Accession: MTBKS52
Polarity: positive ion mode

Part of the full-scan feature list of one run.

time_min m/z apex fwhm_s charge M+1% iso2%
3.80 1774.240 1.5e1 3 - - -
3.81 675.050 3.0e1 4 - - -
3.81 924.559 3.0e1 3 - - -
3.81 629.090 2.3e1 4 - - -
3.81 599.082 1.3e1 4 - - -
3.81 338.536 3.5e1 5 - - -
3.81 676.064 1.6e1 3 - - -
3.81 169.976 9.1e0 5 - - -
3.82 110.023 9.6e0 4 - - -
3.83 155.004 7.1e0 5 - - -
3.84 727.161 5.6e1 3 1 38 -
3.86 111.026 3.6e1 5 - - -
3.86 1200.140 1.4e1 3 - - -
3.86 601.066 1.2e1 5 - - -
3.87 1145.208 5.2e1 3 - - -
3.88 548.104 4.8e1 3 - - -
3.89 330.535 2.2e1 3 - - -
3.89 659.048 1.2e1 3 - - -
3.92 664.033 4.4e1 5 - - -
3.92 665.034 3.2e1 5 1 53 -
3.92 615.088 1.1e1 3 - - -
3.93 610.116 4.1e1 3 - - -
3.95 757.171 3.2e1 3 - - -
3.95 625.106 7.1e0 3 - - -
3.96 115.974 1.2e1 5 - - -
3.97 111.022 3.0e1 10 - - -
3.97 111.988 1.8e1 12 - - -
3.97 436.142 1.3e1 5 - - -
3.99 175.150 2.8e1 3 - - -
3.99 110.024 1.3e1 7 - - -
4.01 100.515 1.0e1 3 - - -
4.01 159.963 8.1e0 5 - - -
4.02 186.958 3.4e1 11 - - -
4.02 143.042 7.9e0 2 - - -
4.02 169.983 7.1e0 4 - - -
4.03 209.152 2.7e1 2 - - -
4.03 111.982 1.6e1 4 - - -
4.03 102.021 1.5e1 15 - - -
4.03 113.969 5.9e1 24 - - -
4.03 130.972 4.5e1 12 - - -
